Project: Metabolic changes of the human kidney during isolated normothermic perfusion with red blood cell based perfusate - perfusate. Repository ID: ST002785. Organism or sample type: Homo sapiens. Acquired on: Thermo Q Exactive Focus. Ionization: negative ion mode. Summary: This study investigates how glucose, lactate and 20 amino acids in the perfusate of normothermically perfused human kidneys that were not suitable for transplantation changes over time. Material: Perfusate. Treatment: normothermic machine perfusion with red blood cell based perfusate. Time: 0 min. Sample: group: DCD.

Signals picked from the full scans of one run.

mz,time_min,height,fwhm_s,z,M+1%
176.064,13.96,3.1e4,67,-,-
78.958,13.97,2.5e5,6,-,-
115.003,13.98,3.4e4,49,-,-
125.900,14.01,4.2e4,7,-,-
174.893,14.02,2.2e5,9,-,-
78.958,14.02,2.1e5,5,-,-
96.977,14.02,7.0e4,11,-,-
234.379,14.02,3.1e4,7,-,-
76.979,14.02,3.0e4,5,-,-
103.003,14.03,6.6e4,223,-,-
125.900,14.03,3.9e4,2,-,-
201.412,14.05,3.6e4,14,-,-
76.970,14.07,6.0e4,13,-,-
175.017,14.08,2.3e5,14,-,-
125.900,14.09,4.2e4,3,-,-
78.958,14.10,2.5e5,6,-,-
175.020,14.10,2.0e5,4,-,-
92.034,14.10,2.1e5,166,-,-
175.006,14.11,4.5e4,9,-,-
76.970,14.12,5.3e4,3,-,-
174.907,14.13,5.3e4,6,-,-
125.900,14.13,4.1e4,3,-,-
191.055,14.14,3.0e4,11,-,-
78.958,14.15,2.4e5,7,-,-
141.062,14.17,3.0e4,10,-,-
272.888,14.17,1.2e5,299,-,-
76.970,14.17,5.8e4,7,-,-
96.977,14.19,7.2e4,8,-,-
85.029,14.20,5.6e4,61,-,-
172.088,14.20,2.9e4,11,-,-
78.958,14.22,2.3e5,6,-,-
80.975,14.22,1.8e5,127,-,-
136.991,14.22,5.8e4,70,-,-
174.907,14.22,3.5e4,9,-,-
96.977,14.23,7.0e4,2,-,-
175.019,14.25,2.3e5,4,-,-
119.070,14.25,5.4e4,7,-,-
125.900,14.26,4.8e4,9,-,-
175.017,14.27,1.9e5,3,-,-
174.012,14.27,6.2e4,353,-,-
84.009,14.27,5.8e4,56,-,-
76.970,14.28,5.7e4,2,-,-
174.893,14.30,1.8e5,1,-,-
125.900,14.30,4.0e4,2,-,-
119.001,14.32,5.3e4,48,-,-
144.975,14.33,8.7e4,41,-,-
96.977,14.33,7.4e4,10,-,-
156.894,14.33,3.3e4,13,-,-
185.154,14.34,3.7e4,113,-,-
174.892,14.34,6.4e4,5,-,-
119.070,14.34,4.7e4,3,-,-
125.900,14.36,4.4e4,4,-,-
185.118,14.36,3.0e4,8,-,-
175.015,14.37,6.3e4,2,-,-
175.005,14.37,4.3e4,11,-,-
115.007,14.37,2.5e5,28,-,-
78.958,14.37,2.3e5,13,-,-
119.070,14.38,4.3e4,2,-,-
87.045,14.39,4.6e4,14,-,-
113.024,14.39,3.1e4,14,-,-
174.907,14.40,4.7e4,10,-,-
76.970,14.42,5.6e4,4,-,-
96.977,14.42,6.2e4,4,-,-
175.019,14.44,2.1e5,13,-,-
119.070,14.44,5.5e4,8,-,-
123.022,14.45,9.8e4,230,-,-
175.023,14.45,3.4e4,3,-,-
78.958,14.46,2.3e5,4,-,-
174.893,14.46,2.0e5,4,-,-
118.999,14.46,4.4e4,5,-,-
140.986,14.47,7.5e4,46,-,-
96.977,14.48,7.5e4,1,-,-
125.900,14.48,4.9e4,9,-,-
100.985,14.49,2.0e5,59,-,-
78.959,14.49,1.4e5,2,-,-
76.970,14.49,6.2e4,9,-,-
175.005,14.49,3.5e4,7,-,-
125.900,14.52,4.0e4,5,-,-
96.977,14.54,6.8e4,5,-,-
119.000,14.54,4.9e4,6,-,-
174.894,14.55,2.0e5,6,-,-
175.016,14.55,1.5e5,1,-,-
175.017,14.57,1.8e5,3,-,-
174.906,14.57,3.5e4,7,-,-
125.900,14.59,3.7e4,2,-,-
175.004,14.60,4.5e4,4,-,-
78.958,14.60,2.2e5,12,-,-
174.907,14.61,4.9e4,16,-,-
175.020,14.62,1.9e5,3,-,-
119.070,14.62,4.5e4,3,-,-
125.900,14.62,4.1e4,8,-,-
76.970,14.63,6.2e4,2,-,-
119.000,14.63,4.6e4,3,-,-
96.977,14.64,7.0e4,4,-,-
583.974,14.65,5.8e4,214,-,-
119.000,14.65,5.3e4,4,-,-
174.894,14.65,2.2e5,6,-,-
76.970,14.68,6.0e4,4,-,-
78.958,14.69,2.1e5,6,-,-
175.018,14.69,2.1e5,3,-,-
119.069,14.69,5.0e4,3,-,-
175.020,14.71,1.5e5,2,-,-
115.007,14.71,2.3e5,54,-,-
174.895,14.71,2.1e5,2,-,-
119.001,14.71,5.2e4,2,-,-
96.977,14.74,7.8e4,14,-,-
76.970,14.74,6.8e4,9,-,-
78.958,14.75,2.0e5,10,-,-
125.900,14.77,4.5e4,4,-,-
175.016,14.78,1.5e5,1,-,-
78.958,14.79,2.2e5,10,-,-
119.070,14.79,4.4e4,2,-,-
174.895,14.80,1.9e5,5,-,-
98.967,14.81,4.0e4,13,-,-
159.077,14.82,2.9e4,7,-,-
175.020,14.83,1.5e5,4,-,-
174.894,14.84,1.9e5,4,-,-
140.986,14.84,6.3e4,12,-,-
119.000,14.84,5.1e4,14,-,-
125.900,14.85,4.1e4,5,-,-
175.005,14.86,4.6e4,16,-,-
125.900,14.88,4.2e4,5,-,-
78.958,14.89,1.9e5,6,-,-
156.894,14.89,3.4e4,4,-,-
85.029,14.90,5.5e4,25,-,-
174.893,14.91,1.8e5,2,-,-
76.970,14.91,6.3e4,2,-,-
78.958,14.94,1.9e5,5,-,-
84.009,14.96,4.9e4,45,-,-
119.070,14.96,4.7e4,4,-,-
175.021,14.96,1.3e5,4,-,-
118.999,14.99,4.4e4,12,-,-
224.096,15.00,5.9e4,325,-,-
98.967,15.00,4.8e4,29,-,-
156.895,15.00,3.1e4,6,-,-
125.900,15.01,4.5e4,8,-,-
163.024,15.01,3.3e4,33,-,-
78.958,15.02,2.0e5,7,-,-
174.907,15.02,4.9e4,8,-,-
145.050,15.02,3.3e4,29,-,-
175.020,15.03,1.6e5,3,-,-
175.018,15.05,1.9e5,5,-,-
191.055,15.06,3.3e4,34,-,-
76.970,15.09,6.1e4,7,-,-
187.097,15.09,3.3e4,233,-,-
174.899,15.09,5.6e4,31,-,-
276.887,15.09,3.7e4,7,-,-
78.958,15.11,1.9e5,1,-,-
76.970,15.11,5.6e4,2,-,-
174.895,15.12,1.9e5,5,-,-
125.900,15.12,4.3e4,5,-,-
78.958,15.15,2.0e5,8,-,-
119.070,15.16,5.0e4,9,-,-
175.019,15.17,1.8e5,7,-,-
76.970,15.18,6.0e4,7,-,-
125.900,15.19,4.2e4,6,-,-
174.895,15.19,1.9e5,6,-,-
85.029,15.19,5.5e4,16,-,-
129.019,15.20,2.8e5,318,-,-
140.986,15.21,7.3e4,36,-,-
78.958,15.22,2.0e5,7,-,-
175.017,15.25,1.9e5,4,-,-
88.988,15.25,1.5e5,34,-,-
181.071,15.28,3.7e4,23,-,-
101.024,15.29,1.3e5,417,-,-
136.991,15.30,6.5e4,75,-,-
125.900,15.30,4.6e4,9,-,-
196.903,15.31,3.3e4,3,-,-
78.959,15.33,1.2e5,4,-,-
174.907,15.34,3.8e4,14,-,-
78.958,15.35,2.0e5,13,-,-
83.033,15.35,3.3e4,20,-,-
76.970,15.37,6.1e4,1,-,-
125.900,15.40,4.1e4,7,-,-
76.970,15.42,5.8e4,2,-,-
115.007,15.44,2.0e5,4,-,-
98.967,15.44,4.4e4,30,-,-
175.016,15.46,7.7e4,5,-,-
175.018,15.46,1.9e5,6,-,-
76.970,15.47,6.7e4,4,-,-
125.900,15.47,3.2e4,6,-,-
175.005,15.49,4.2e4,24,-,-
78.958,15.50,1.8e5,6,-,-
76.970,15.53,5.9e4,2,-,-
78.958,15.53,1.7e5,5,-,-
196.903,15.53,3.3e4,11,-,-
157.087,15.55,1.0e5,364,-,-
119.070,15.55,5.4e4,16,-,-
84.009,15.55,4.7e4,5,-,-
125.900,15.55,3.7e4,7,-,-
125.900,15.61,4.1e4,4,-,-
175.019,15.62,1.8e5,6,-,-
221.066,15.62,4.1e4,42,-,-
78.958,15.63,1.7e5,6,-,-
174.899,15.63,5.0e4,9,-,-
90.028,15.63,4.3e4,45,-,-
196.903,15.64,3.0e4,6,-,-
125.900,15.65,3.9e4,10,-,-
76.970,15.67,6.1e4,7,-,-
122.025,15.67,3.9e4,200,-,-
196.903,15.67,3.4e4,8,-,-
174.895,15.68,1.8e5,25,-,-
118.999,15.68,4.8e4,11,-,-
78.958,15.70,1.8e5,5,-,-
78.958,15.71,1.7e5,5,-,-
174.896,15.73,1.7e5,9,-,-
115.040,15.74,1.2e5,13,-,-
174.906,15.74,3.0e4,12,-,-
78.958,15.75,1.7e5,4,-,-
78.958,15.77,1.6e5,5,-,-
118.999,15.78,4.7e4,13,-,-
196.903,15.79,4.0e4,2,-,-
92.034,15.80,2.4e5,71,-,-
235.973,15.80,2.1e5,371,-,-
119.070,15.80,5.1e4,6,-,-
196.903,15.81,3.4e4,3,-,-
191.107,15.81,3.3e4,75,-,-
125.900,15.83,3.6e4,6,-,-
140.986,15.84,8.6e4,33,-,-
175.020,15.85,1.4e5,3,-,-
125.899,15.85,3.1e4,5,-,-
76.970,15.87,6.6e4,5,-,-
175.017,15.89,1.6e5,2,-,-
88.988,15.93,1.3e5,225,-,-
196.903,15.93,4.1e4,9,-,-
207.139,15.93,3.1e4,15,-,-
131.082,15.95,9.4e4,37,-,-
119.070,15.95,4.2e4,4,-,-
175.019,15.96,1.7e5,10,-,-
119.069,15.96,5.2e4,4,-,-
174.899,15.97,5.2e4,54,-,-
125.900,15.97,4.0e4,9,-,-
140.120,15.98,5.5e4,21,-,-
173.104,15.98,5.3e4,26,-,-
183.130,15.99,1.6e5,22,-,-
174.907,15.99,3.8e4,21,-,-
196.903,16.00,3.7e4,8,-,-
78.958,16.01,1.8e5,5,-,-
156.895,16.01,3.1e4,36,-,-
174.893,16.03,1.5e5,9,-,-
76.970,16.04,6.4e4,9,-,-
131.071,16.05,4.5e4,348,-,-
175.016,16.05,1.3e5,4,-,-
119.069,16.05,4.2e4,6,-,-
118.999,16.06,4.7e4,4,-,-
78.958,16.07,1.7e5,5,-,-
115.007,16.07,2.3e5,46,1,6
174.894,16.08,1.6e5,7,-,-
135.045,16.10,4.5e4,126,-,-
125.900,16.10,3.8e4,6,-,-
84.009,16.10,4.5e4,66,-,-
76.970,16.11,5.9e4,1,-,-
159.077,16.13,3.0e4,8,-,-
125.900,16.13,3.0e4,4,-,-
140.986,16.16,8.7e4,19,-,-
78.958,16.17,1.7e5,13,-,-
125.900,16.17,3.7e4,5,-,-
136.991,16.19,7.0e4,66,-,-
76.970,16.19,6.5e4,1,-,-
174.907,16.22,3.0e4,15,-,-
76.970,16.24,6.7e4,6,-,-
358.906,16.25,5.1e4,79,-,-
125.900,16.25,3.2e4,4,-,-
130.060,16.26,3.0e4,4,-,-
174.895,16.26,1.7e5,10,-,-
119.000,16.27,5.3e4,3,-,-
175.020,16.28,1.6e5,5,-,-
119.070,16.28,5.7e4,3,-,-
125.900,16.28,3.4e4,2,-,-
174.893,16.29,1.4e5,2,-,-
90.028,16.29,4.6e4,204,-,-
179.056,16.29,3.8e4,2,-,-
115.007,16.30,2.2e5,4,-,-
118.999,16.30,4.7e4,3,-,-
98.967,16.31,4.4e4,34,-,-
78.959,16.32,1.5e5,14,-,-
125.900,16.33,3.3e4,4,-,-
130.060,16.34,3.0e4,8,-,-
76.970,16.35,5.9e4,3,-,-
78.958,16.37,1.6e5,7,-,-
103.040,16.37,1.4e5,421,-,-
76.970,16.37,6.4e4,9,-,-
174.907,16.40,3.1e4,6,-,-
174.893,16.41,1.6e5,6,-,-
118.999,16.41,5.0e4,5,-,-
115.007,16.47,2.0e5,20,-,-
125.900,16.47,3.7e4,9,-,-
175.020,16.48,1.3e5,6,-,-
119.070,16.48,4.3e4,8,-,-
78.958,16.50,1.7e5,7,-,-
117.056,16.50,3.5e4,87,-,-
78.958,16.52,1.7e5,4,-,-
76.970,16.52,6.9e4,4,-,-
125.900,16.52,3.7e4,2,-,-
175.017,16.53,1.6e5,4,-,-
119.069,16.53,5.7e4,4,-,-
96.970,16.56,2.7e5,397,-,-
174.895,16.56,1.6e5,10,-,-
78.958,16.58,1.6e5,5,-,-
175.019,16.59,1.5e5,4,-,-
78.958,16.60,1.7e5,4,-,-
119.000,16.61,5.1e4,9,-,-
78.958,16.64,1.6e5,4,-,-
125.900,16.64,4.1e4,25,-,-
76.970,16.65,6.9e4,5,-,-
76.970,16.68,5.7e4,1,-,-
175.018,16.69,1.5e5,6,-,-
119.070,16.69,5.0e4,9,-,-
115.007,16.69,1.8e5,4,-,-
175.005,16.69,3.3e4,24,-,-
78.958,16.70,1.7e5,5,-,-
130.060,16.70,3.0e4,7,-,-
174.893,16.71,1.2e5,3,-,-
143.071,16.71,8.4e4,413,-,-
228.009,16.71,2.9e4,28,-,-
174.899,16.72,4.4e4,9,-,-
76.970,16.75,6.7e4,6,-,-
85.029,16.75,5.5e4,216,-,-
78.958,16.77,1.5e5,5,-,-
175.018,16.81,1.5e5,3,-,-
119.069,16.81,5.8e4,3,-,-
174.893,16.81,1.2e5,2,-,-
118.999,16.81,4.5e4,2,-,-
78.958,16.82,1.5e5,8,-,-
76.970,16.82,6.4e4,4,-,-
175.020,16.83,1.1e5,1,-,-
119.070,16.84,5.6e4,2,-,-
115.007,16.85,2.0e5,12,-,-
174.893,16.85,1.3e5,5,-,-
130.060,16.85,3.1e4,5,-,-
119.000,16.86,5.3e4,11,-,-
78.958,16.87,1.6e5,5,-,-
84.009,16.87,4.5e4,20,-,-
92.034,16.89,2.5e5,110,-,-
134.894,16.89,8.6e4,157,-,-
175.018,16.91,1.5e5,3,-,-
76.970,16.92,5.8e4,2,-,-
119.069,16.92,5.6e4,6,-,-
76.970,16.94,6.1e4,2,-,-
119.000,16.94,5.3e4,5,-,-
175.020,16.95,1.4e5,2,-,-
95.980,16.97,1.6e5,228,-,-
174.893,16.97,1.3e5,2,-,-
78.958,16.98,1.6e5,9,-,-
174.895,16.99,1.5e5,7,-,-
162.982,17.01,8.1e4,598,-,-
125.900,17.01,4.3e4,7,-,-
76.970,17.01,6.2e4,5,-,-
119.070,17.01,5.5e4,5,-,-
174.893,17.03,1.1e5,2,-,-
118.999,17.03,4.5e4,2,-,-
374.865,17.03,3.4e4,90,-,-
78.958,17.04,1.5e5,7,-,-
76.970,17.07,7.2e4,8,-,-
175.006,17.07,3.3e4,9,-,-
125.900,17.07,3.7e4,5,-,-
119.001,17.08,5.2e4,4,-,-
80.975,17.09,1.1e5,137,-,-
119.001,17.10,5.1e4,3,-,-
136.991,17.12,6.7e4,19,-,-
175.019,17.12,1.5e5,12,-,-
119.070,17.12,5.4e4,7,-,-
78.958,17.13,1.5e5,7,-,-
95.980,17.14,1.5e5,24,-,-
174.893,17.17,1.3e5,3,-,-
118.999,17.17,4.6e4,4,-,-
150.002,17.18,3.0e4,186,-,-
78.958,17.18,1.6e5,8,-,-
119.000,17.19,5.2e4,2,-,-
174.895,17.20,1.4e5,3,-,-
125.900,17.20,3.5e4,9,-,-
175.018,17.22,1.4e5,2,-,-
174.894,17.24,1.3e5,3,-,-
118.999,17.24,4.8e4,3,-,-
78.958,17.26,1.5e5,7,-,-
174.896,17.26,1.1e5,2,-,-
119.001,17.26,3.8e4,3,-,-
119.070,17.27,5.3e4,2,-,-
125.900,17.27,3.8e4,6,-,-
175.018,17.30,1.5e5,7,-,-
119.069,17.30,5.4e4,6,-,-
76.970,17.35,6.5e4,12,-,-
118.999,17.36,5.1e4,7,-,-
236.971,17.36,4.3e4,220,-,-
174.894,17.38,1.4e5,11,-,-
119.001,17.38,5.4e4,5,-,-
174.892,17.40,5.4e4,2,-,-
78.958,17.42,1.4e5,9,-,-
151.061,17.42,4.9e4,253,-,-
130.060,17.42,3.3e4,5,-,-
175.021,17.43,7.8e4,2,-,-
78.958,17.44,1.0e5,2,-,-
118.999,17.44,4.6e4,4,-,-
174.892,17.45,8.8e4,1,-,-
119.069,17.45,5.4e4,4,-,-
115.007,17.48,1.9e5,8,-,-
175.018,17.48,1.4e5,5,-,-
76.970,17.48,6.0e4,6,-,-
120.035,17.50,1.6e5,449,-,-
119.069,17.50,5.7e4,2,-,-
